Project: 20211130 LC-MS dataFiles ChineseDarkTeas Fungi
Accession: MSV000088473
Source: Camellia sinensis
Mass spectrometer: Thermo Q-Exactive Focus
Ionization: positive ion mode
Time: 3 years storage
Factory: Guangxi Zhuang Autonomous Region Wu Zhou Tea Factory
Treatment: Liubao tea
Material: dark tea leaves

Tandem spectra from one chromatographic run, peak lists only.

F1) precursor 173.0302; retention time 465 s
[80.9930,4]; [97.0079,7]; [99.0034,25]; [100.1122,3]; [104.0086,6]; [122.0194,70]; [126.9980,3]; [132.0037,23]; [150.0144,100]

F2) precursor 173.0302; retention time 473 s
[78.9971,3]; [80.9926,6]; [97.0078,10]; [99.0034,31]; [100.1122,3]; [104.0087,4]; [122.0194,74]; [132.0037,21]; [150.0144,100]; [173.0301,3]

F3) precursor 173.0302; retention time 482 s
[80.9929,4]; [97.0077,7]; [99.0034,29]; [104.0086,6]; [122.0194,75]; [126.9983,3]; [132.0036,19]; [150.0144,100]; [173.0302,3]

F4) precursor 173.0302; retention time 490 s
[80.9927,5]; [97.0076,6]; [99.0034,30]; [104.0087,8]; [122.0194,76]; [126.9982,3]; [132.0037,25]; [149.9796,3]; [150.0143,100]; [173.0302,3]

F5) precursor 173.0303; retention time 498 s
[78.9971,3]; [80.9930,4]; [97.0080,6]; [99.0035,32]; [100.1123,3]; [104.0088,8]; [122.0194,82]; [126.9985,3]; [132.0037,22]; [149.9796,4]; [150.0144,100]; [173.0305,5]

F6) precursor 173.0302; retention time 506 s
[78.9973,2]; [80.9928,5]; [97.0076,6]; [99.0034,28]; [100.1123,3]; [104.0085,6]; [122.0194,76]; [132.0037,20]; [150.0144,100]; [173.0306,3]

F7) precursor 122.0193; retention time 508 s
[56.9652,24]; [58.9608,1]; [60.9867,4]; [61.0077,1]; [70.0127,10]; [78.9972,8]; [79.0180,38]; [80.9930,3]; [84.9598,1]; [88.0233,17]; [97.0078,34]; [97.0286,1]; [99.0034,13]; [104.0088,4]; [120.0238,1]; [122.0194,100]

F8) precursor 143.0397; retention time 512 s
[56.9652,41]; [60.9868,7]; [70.0126,28]; [78.9970,21]; [79.0180,100]; [80.0012,3]; [85.0762,4]; [88.0234,25]; [97.0077,19]; [102.0134,4]; [114.1152,27]; [118.1557,3]; [120.0238,81]; [128.8945,3]

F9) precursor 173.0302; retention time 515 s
[80.9926,5]; [97.0078,8]; [99.0034,31]; [104.0086,5]; [122.0194,80]; [126.9982,4]; [132.0037,22]; [150.0143,100]; [173.0301,3]

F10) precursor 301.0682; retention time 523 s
[61.9320,4]; [161.0211,100]; [189.8100,6]; [301.0684,80]

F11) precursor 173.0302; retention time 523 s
[78.9972,3]; [80.9927,5]; [97.0079,5]; [99.0034,31]; [100.1124,2]; [104.0087,6]; [108.9880,2]; [122.0194,77]; [126.9984,3]; [132.0037,22]; [150.0144,100]; [173.0303,3]

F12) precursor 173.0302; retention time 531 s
[78.9971,3]; [80.9927,5]; [97.0078,6]; [99.0034,33]; [104.0087,4]; [122.0194,75]; [126.9982,4]; [132.0037,23]; [150.0144,100]; [173.0304,4]

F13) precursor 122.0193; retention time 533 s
[56.9652,25]; [60.9868,3]; [61.0078,1]; [70.0128,9]; [78.9971,9]; [79.0180,43]; [80.9930,3]; [88.0233,15]; [97.0078,33]; [99.0035,13]; [104.0087,4]; [120.0238,1]; [122.0194,100]

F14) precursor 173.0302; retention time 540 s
[80.9926,5]; [97.0078,6]; [99.0034,30]; [104.0087,7]; [122.0194,83]; [126.9981,3]; [132.0037,24]; [149.9796,3]; [150.0144,100]; [173.0303,3]

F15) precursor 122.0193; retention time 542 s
[56.9652,26]; [60.9868,3]; [61.0075,1]; [70.0127,11]; [78.9971,7]; [79.0180,41]; [80.9931,3]; [88.0233,15]; [97.0078,29]; [99.0033,12]; [104.0090,3]; [120.0237,1]; [122.0194,100]

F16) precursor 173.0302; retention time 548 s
[78.9973,3]; [80.9928,4]; [97.0077,8]; [99.0034,29]; [100.1121,3]; [104.0085,7]; [122.0194,80]; [126.9982,3]; [132.0038,20]; [150.0143,100]; [173.0306,2]

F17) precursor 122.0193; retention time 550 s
[56.9652,25]; [60.9869,3]; [61.0072,1]; [70.0127,15]; [78.9972,8]; [79.0180,43]; [80.9929,3]; [88.0233,17]; [97.0078,29]; [99.0034,14]; [104.0087,4]; [122.0194,100]

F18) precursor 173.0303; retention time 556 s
[78.9971,3]; [80.9928,5]; [97.0077,7]; [99.0034,30]; [104.0086,6]; [122.0194,77]; [132.0036,22]; [149.9794,3]; [150.0143,100]; [173.0300,3]

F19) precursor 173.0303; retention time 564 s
[80.9927,5]; [97.0078,6]; [99.0035,33]; [104.0086,6]; [108.9880,2]; [122.0194,77]; [126.9982,4]; [132.0038,22]; [149.9798,3]; [150.0144,100]; [173.0304,4]

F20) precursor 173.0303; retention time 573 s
[80.9930,4]; [97.0078,7]; [99.0034,30]; [104.0088,5]; [122.0194,75]; [126.9987,4]; [132.0038,18]; [150.0144,100]; [173.0303,3]

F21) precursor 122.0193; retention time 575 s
[56.9652,27]; [58.9609,1]; [60.9869,2]; [61.0078,1]; [70.0127,10]; [78.9972,10]; [79.0181,39]; [80.9929,3]; [84.9599,1]; [88.0233,19]; [97.0078,33]; [97.0286,1]; [99.0035,13]; [104.0090,3]; [122.0194,100]

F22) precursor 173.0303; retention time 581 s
[78.9974,2]; [80.9927,6]; [97.0079,7]; [99.0034,31]; [104.0086,5]; [122.0194,76]; [126.9983,4]; [132.0038,21]; [150.0144,100]; [173.0302,3]

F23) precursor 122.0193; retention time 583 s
[56.9652,22]; [60.9868,3]; [61.0075,1]; [70.0127,6]; [78.9973,6]; [79.0180,35]; [80.9928,3]; [84.9596,1]; [88.0233,17]; [97.0078,35]; [99.0034,12]; [104.0087,3]; [120.0240,1]; [122.0194,100]

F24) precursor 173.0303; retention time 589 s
[78.9973,3]; [80.9931,5]; [97.0080,7]; [99.0035,33]; [100.1122,3]; [104.0085,7]; [122.0194,85]; [126.9986,3]; [132.0037,23]; [150.0144,100]

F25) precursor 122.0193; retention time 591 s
[56.9652,26]; [58.9609,1]; [60.9868,3]; [61.0075,2]; [70.0127,11]; [78.9972,9]; [79.0180,41]; [80.9930,3]; [84.9597,1]; [88.0233,17]; [97.0078,32]; [99.0034,15]; [104.0086,4]; [122.0194,100]

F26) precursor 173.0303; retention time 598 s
[80.9928,5]; [97.0077,8]; [99.0035,32]; [104.0086,7]; [122.0195,80]; [126.9983,4]; [132.0038,20]; [150.0144,100]; [173.0301,3]

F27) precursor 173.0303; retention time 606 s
[80.9926,5]; [97.0078,6]; [99.0034,26]; [104.0087,6]; [122.0194,71]; [126.9985,3]; [132.0038,22]; [150.0144,100]; [173.0300,2]

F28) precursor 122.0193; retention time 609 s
[56.9652,24]; [58.9610,1]; [60.9868,1]; [61.0077,3]; [70.0127,10]; [78.9972,7]; [79.0181,42]; [80.9931,3]; [84.9596,1]; [88.0234,17]; [97.0078,32]; [99.0034,14]; [104.0088,4]; [122.0195,100]

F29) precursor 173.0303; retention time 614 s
[78.9971,3]; [80.9930,5]; [97.0076,8]; [99.0035,30]; [100.1121,3]; [104.0086,5]; [122.0194,77]; [126.9984,3]; [132.0036,24]; [150.0144,100]; [173.0305,3]

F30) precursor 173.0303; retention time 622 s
[80.9929,5]; [97.0078,7]; [99.0035,28]; [100.1121,3]; [104.0087,6]; [122.0195,78]; [126.9983,3]; [132.0038,22]; [150.0145,100]
